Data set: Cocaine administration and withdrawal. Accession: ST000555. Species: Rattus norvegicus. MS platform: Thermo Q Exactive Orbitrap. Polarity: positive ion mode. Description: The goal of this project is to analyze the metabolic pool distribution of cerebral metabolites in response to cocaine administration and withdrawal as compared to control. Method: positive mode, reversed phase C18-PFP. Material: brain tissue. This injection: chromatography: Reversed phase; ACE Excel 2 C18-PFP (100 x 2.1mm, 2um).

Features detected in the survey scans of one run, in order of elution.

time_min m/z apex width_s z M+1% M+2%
3.08 617.0 1.9e5 2 - - -
3.09 767.0 2.0e5 3 - - -
3.09 981.2 2.0e5 4 - - -
3.10 736.2 6.6e5 3 - - -
3.10 476.3 4.1e5 2 - - -
3.10 589.2 3.9e5 2 - - -
3.10 980.9 2.3e5 2 1 73 -
3.10 591.7 1.7e5 3 - - -
3.10 578.7 1.6e5 3 - - -
3.11 813.9 2.9e5 2 - - -
3.11 279.3 1.6e5 3 - - -
3.12 761.4 1.2e6 3 - - -
3.12 609.4 6.2e5 3 - - -
3.12 813.5 6.9e5 2 - - -
3.13 732.8 4.1e5 2 1 23 12
3.14 586.2 2.3e5 3 - - -
3.14 822.9 6.0e5 4 1 11 -
3.14 732.4 2.9e5 3 1 32 17
3.14 658.4 2.0e5 2 - - -
3.15 234.0 4.1e6 2 1 12 2
3.15 217.1 2.0e6 2 1 12 -
3.15 139.2 4.9e5 2 1 10 -
3.15 822.6 4.1e5 4 - - -
3.15 160.2 3.5e5 2 1 15 -
3.15 376.1 2.7e5 2 1 19 27
3.15 449.5 2.1e5 2 - - -
3.15 239.1 1.9e5 2 1 13 -
3.15 811.2 1.8e5 3 - - -
3.16 758.0 9.6e5 2 - - -
3.16 662.6 4.8e5 2 1 10 -
3.16 993.2 1.8e5 2 1 44 -
3.16 606.5 3.9e5 3 1 12 -
3.17 752.0 2.4e5 2 1 46 -
3.18 716.2 5.5e5 2 - - -
3.18 895.0 4.9e5 2 1 19 9
3.18 597.0 2.3e5 2 1 12 -
3.19 720.0 1.8e5 3 - - -
3.20 520.3 3.0e5 2 1 26 7
3.20 307.3 2.0e5 2 1 23 -
3.23 721.9 6.1e5 2 1 9 8
